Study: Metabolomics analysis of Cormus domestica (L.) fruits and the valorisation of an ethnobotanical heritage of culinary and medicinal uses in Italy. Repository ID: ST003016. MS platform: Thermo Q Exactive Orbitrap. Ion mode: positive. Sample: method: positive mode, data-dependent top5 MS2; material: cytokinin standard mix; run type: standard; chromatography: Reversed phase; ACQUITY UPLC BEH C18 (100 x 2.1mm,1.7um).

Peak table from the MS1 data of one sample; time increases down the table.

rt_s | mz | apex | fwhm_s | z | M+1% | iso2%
791 | 130.1224 | 8.0e5 | 59 | - | - | -
791 | 111.0204 | 7.9e5 | 7 | - | - | -
791 | 72.9369 | 5.8e5 | 49 | - | - | -
791 | 236.9066 | 5.7e5 | 5 | - | - | -
791 | 217.1431 | 5.1e5 | 10 | - | - | -
792 | 120.9944 | 1.6e6 | 16 | - | - | -
792 | 182.9949 | 1.2e6 | 7 | - | - | -
792 | 118.9743 | 6.3e5 | 11 | - | - | -
793 | 310.8766 | 1.4e6 | 7 | - | - | -
793 | 303.9214 | 1.0e6 | 14 | - | - | -
793 | 308.8798 | 1.5e6 | 7 | - | - | -
793 | 173.9470 | 8.9e5 | 7 | - | - | -
793 | 370.9234 | 6.5e5 | 5 | - | - | -
793 | 294.9043 | 5.6e5 | 7 | - | - | -
793 | 362.9292 | 5.3e5 | 3 | - | - | -
794 | 214.9884 | 1.4e6 | 11 | - | - | -
794 | 130.9234 | 1.3e6 | 6 | - | - | -
794 | 171.9498 | 1.1e6 | 4 | - | - | -
794 | 132.9204 | 1.1e6 | 13 | - | - | -
794 | 122.9292 | 8.8e5 | 4 | - | - | -
794 | 235.0097 | 8.0e5 | 3 | - | - | -
794 | 168.9423 | 5.9e5 | 7 | - | - | -
794 | 225.9994 | 5.2e5 | 3 | - | - | -
794 | 196.9729 | 5.2e5 | 7 | - | - | -
794 | 305.2642 | 3.7e5 | 4 | - | - | -
795 | 161.9501 | 1.4e6 | 2 | - | - | -
795 | 230.9617 | 1.1e6 | 4 | - | - | -
795 | 166.0019 | 8.6e5 | 3 | - | - | -
795 | 233.1468 | 7.2e5 | 3 | - | - | -
795 | 314.8738 | 4.7e5 | 5 | - | - | -
795 | 248.9370 | 4.6e5 | 3 | - | - | -
796 | 154.9761 | 1.5e6 | 6 | - | - | -
796 | 199.9737 | 8.6e5 | 5 | - | - | -
796 | 268.9227 | 6.5e5 | 5 | - | - | -
796 | 156.9742 | 6.2e5 | 5 | - | - | -
796 | 122.9611 | 5.8e5 | 7 | - | - | -
796 | 111.9816 | 5.2e5 | 9 | - | - | -
796 | 204.1415 | 4.9e5 | 20 | - | - | -
796 | 118.9753 | 4.5e5 | 10 | - | - | -
796 | 285.2422 | 4.1e5 | 18 | - | - | -
796 | 306.8725 | 3.7e5 | 6 | - | - | -
796 | 153.0092 | 3.3e5 | 4 | - | - | -
796 | 188.1642 | 3.0e5 | 16 | - | - | -
796 | 312.9225 | 1.6e6 | 5 | - | - | -
796 | 310.9244 | 1.5e6 | 5 | - | - | -
796 | 150.9512 | 1.4e6 | 11 | - | - | -
796 | 266.9246 | 1.3e6 | 5 | - | - | -
796 | 293.8770 | 1.1e6 | 6 | - | - | -
796 | 325.9031 | 1.1e6 | 6 | - | - | -
796 | 176.0245 | 1.0e6 | 11 | - | - | -
796 | 327.9003 | 1.0e6 | 5 | - | - | -
796 | 237.8841 | 7.7e5 | 6 | - | - | -
796 | 297.8725 | 7.2e5 | 6 | - | - | -
796 | 180.0280 | 6.4e5 | 10 | - | - | -
796 | 278.8980 | 6.3e5 | 4 | - | - | -
796 | 247.8797 | 6.1e5 | 5 | - | - | -
796 | 249.8780 | 5.8e5 | 4 | - | - | -
796 | 301.9368 | 5.8e5 | 5 | - | - | -
796 | 190.0038 | 5.4e5 | 13 | - | - | -
796 | 252.9089 | 5.3e5 | 6 | - | - | -
796 | 293.9345 | 4.6e5 | 9 | - | - | -
796 | 307.9171 | 3.5e5 | 6 | - | - | -
796 | 304.9277 | 2.8e5 | 7 | - | - | -
797 | 105.9535 | 1.3e6 | 8 | - | - | -
797 | 304.9201 | 1.2e6 | 7 | - | - | -
797 | 244.8782 | 1.1e6 | 6 | - | - | -
797 | 295.8745 | 1.1e6 | 6 | - | - | -
797 | 161.9139 | 9.5e5 | 9 | - | - | -
797 | 240.8852 | 9.3e5 | 7 | - | - | -
797 | 156.0418 | 6.6e5 | 5 | - | - | -
797 | 158.9977 | 5.6e5 | 13 | - | - | -
797 | 126.9858 | 5.5e5 | 5 | - | - | -
797 | 298.9070 | 5.2e5 | 6 | - | - | -
797 | 163.9119 | 5.1e5 | 12 | - | - | -
797 | 280.8967 | 4.4e5 | 3 | - | - | -
797 | 246.8758 | 4.2e5 | 3 | - | - | -
797 | 292.8774 | 3.8e5 | 5 | - | - | -
797 | 151.0114 | 3.5e5 | 9 | - | - | -
797 | 270.8957 | 3.5e5 | 4 | - | - | -
798 | 281.9460 | 1.3e6 | 9 | - | - | -
798 | 173.0204 | 6.5e5 | 5 | - | - | -
798 | 163.9824 | 2.7e5 | 3 | - | - | -
799 | 294.9196 | 1.4e6 | 12 | - | - | -
799 | 282.9080 | 6.3e5 | 12 | - | - | -
799 | 173.0349 | 5.8e5 | 13 | - | - | -
799 | 126.9865 | 5.6e5 | 16 | - | - | -
799 | 210.0183 | 4.5e5 | 12 | - | - | -
799 | 303.9348 | 4.1e5 | 12 | - | - | -
799 | 199.9375 | 3.7e5 | 11 | - | - | -
800 | 293.9267 | 5.9e5 | 11 | - | - | -
800 | 316.9013 | 5.9e5 | 10 | - | - | -
800 | 289.9560 | 4.9e5 | 7 | - | - | -
800 | 197.0028 | 4.5e5 | 11 | - | - | -
800 | 284.9066 | 4.3e5 | 9 | - | - | -
800 | 223.9975 | 4.3e5 | 10 | - | - | -
800 | 317.9007 | 3.3e5 | 9 | - | - | -
800 | 317.9508 | 3.0e5 | 5 | - | - | -
800 | 165.9750 | 2.4e5 | 8 | - | - | -
801 | 177.9921 | 1.3e6 | 20 | - | - | -
801 | 256.9445 | 9.0e5 | 12 | - | - | -
801 | 201.0234 | 7.7e5 | 15 | - | - | -
801 | 165.9806 | 6.7e5 | 17 | - | - | -
801 | 284.9997 | 6.4e5 | 26 | - | - | -
801 | 288.9063 | 5.8e5 | 10 | - | - | -
801 | 283.9989 | 3.4e5 | 13 | - | - | -
801 | 142.9992 | 2.6e5 | 5 | - | - | -
801 | 169.9902 | 2.6e5 | 18 | - | - | -
802 | 280.9111 | 1.2e6 | 13 | - | - | -
802 | 281.9109 | 6.0e5 | 16 | - | - | -
802 | 128.1431 | 4.9e5 | 32 | - | - | -
802 | 139.0069 | 3.1e5 | 15 | - | - | -
802 | 144.1381 | 2.2e5 | 22 | - | - | -
803 | 274.9174 | 3.2e5 | 6 | - | - | -
803 | 266.9819 | 3.1e5 | 7 | - | - | -
803 | 142.0023 | 2.5e5 | 7 | - | - | -
803 | 170.0961 | 2.3e5 | 12 | - | - | -
803 | 162.9913 | 1.3e6 | 33 | - | - | -
803 | 133.9658 | 5.8e5 | 29 | - | - | -
803 | 270.9221 | 3.7e5 | 22 | - | - | -
803 | 140.0060 | 3.4e5 | 15 | - | - | -
803 | 108.9759 | 3.3e5 | 19 | - | - | -
803 | 173.9997 | 2.8e5 | 8 | - | - | -
804 | 280.9612 | 8.8e5 | 15 | - | - | -
804 | 117.9709 | 6.0e5 | 25 | - | - | -
804 | 250.9713 | 5.6e5 | 59 | - | - | -
804 | 90.0912 | 2.5e5 | 28 | - | - | -
804 | 278.9656 | 2.5e5 | 6 | - | - | -
805 | 185.0125 | 8.0e5 | 37 | - | - | -
805 | 179.9916 | 4.2e5 | 27 | - | - | -
805 | 173.0386 | 2.2e5 | 3 | - | - | -
806 | 188.0077 | 5.4e5 | 28 | - | - | -
806 | 241.9537 | 2.8e5 | 40 | - | - | -
807 | 163.9836 | 3.4e5 | 15 | - | - | -
807 | 279.9113 | 3.3e5 | 20 | - | - | -
807 | 280.9038 | 2.2e5 | 7 | - | - | -
807 | 105.9710 | 4.1e5 | 45 | - | - | -
807 | 282.9975 | 3.5e5 | 19 | - | - | -
807 | 102.9475 | 3.1e5 | 38 | - | - | -
809 | 235.2054 | 2.4e5 | 11 | - | - | -
810 | 176.9790 | 2.0e5 | 6 | - | - | -
810 | 111.1167 | 1.9e5 | 8 | - | - | -
811 | 160.0128 | 1.3e6 | 37 | - | - | -
811 | 186.0117 | 6.6e5 | 36 | - | - | -
811 | 189.0046 | 4.8e5 | 36 | - | - | -
811 | 147.0439 | 2.1e5 | 9 | - | - | -
811 | 208.9897 | 3.4e5 | 22 | - | - | -
811 | 236.9901 | 2.6e5 | 40 | - | - | -
811 | 242.9291 | 1.9e5 | 6 | - | - | -
812 | 90.9765 | 1.5e6 | 3 | - | - | -
812 | 153.0072 | 1.9e5 | 11 | - | - | -
812 | 120.1017 | 1.8e5 | 9 | - | - | -
813 | 158.0168 | 1.5e6 | 43 | - | - | -
813 | 160.0163 | 5.3e5 | 36 | - | - | -
813 | 151.9693 | 2.8e5 | 51 | - | - | -
813 | 112.0755 | 1.9e5 | 6 | - | - | -
814 | 269.2473 | 1.3e6 | 61 | - | - | -
814 | 297.2786 | 1.2e6 | 49 | - | - | -
814 | 133.0493 | 3.5e5 | 43 | - | - | -
814 | 167.1428 | 1.9e5 | 9 | - | - | -
815 | 167.1176 | 1.9e5 | 13 | - | - | -
815 | 165.9528 | 1.9e5 | 11 | - | - | -
815 | 142.0860 | 1.9e5 | 14 | - | - | -
815 | 126.9366 | 1.9e5 | 3 | - | - | -
815 | 161.0097 | 1.1e6 | 46 | - | - | -
815 | 217.1041 | 2.7e5 | 14 | - | - | -
815 | 188.0113 | 2.5e5 | 36 | - | - | -
815 | 130.9235 | 2.4e5 | 9 | - | - | -
815 | 108.0806 | 2.1e5 | 9 | - | - | -
815 | 194.9746 | 2.0e5 | 9 | - | - | -
815 | 145.9662 | 1.9e5 | 17 | - | - | -
816 | 178.9635 | 1.5e6 | 48 | - | - | -
816 | 122.9293 | 5.1e5 | 39 | - | - | -
816 | 275.2579 | 2.5e5 | 19 | - | - | -
816 | 171.0620 | 1.9e5 | 16 | - | - | -
817 | 258.9013 | 3.6e5 | 28 | - | - | -
818 | 155.9744 | 2.2e5 | 14 | - | - | -
819 | 184.9887 | 8.2e5 | 41 | - | - | -
819 | 119.0602 | 2.0e5 | 12 | - | - | -
819 | 209.1897 | 1.8e5 | 6 | - | - | -
820 | 127.0344 | 1.1e6 | 5 | - | - | -
820 | 141.9208 | 2.2e5 | 9 | - | - | -
821 | 142.9661 | 1.8e5 | 12 | - | - | -
822 | 190.1258 | 1.7e5 | 9 | - | - | -
825 | 159.9618 | 1.1e6 | 7 | - | - | -
825 | 166.9636 | 8.7e5 | 8 | - | - | -
825 | 189.9798 | 5.9e5 | 8 | - | - | -
825 | 155.0291 | 5.5e5 | 7 | - | - | -
825 | 168.9618 | 3.4e5 | 11 | - | - | -
826 | 191.9778 | 2.7e5 | 6 | - | - | -
826 | 153.9921 | 2.7e5 | 50 | - | - | -
827 | 149.9717 | 3.9e5 | 38 | - | - | -
827 | 244.8782 | 2.1e5 | 3 | - | - | -
827 | 188.9545 | 1.8e5 | 4 | - | - | -
827 | 108.0807 | 1.6e5 | 6 | - | - | -
828 | 169.9600 | 1.3e6 | 6 | - | - | -
828 | 171.9588 | 1.0e6 | 7 | - | - | -
828 | 105.9627 | 7.5e5 | 3 | - | - | -
828 | 126.9366 | 6.9e5 | 4 | - | - | -
828 | 143.9503 | 4.6e5 | 5 | - | - | -
828 | 107.9597 | 4.4e5 | 13 | - | - | -
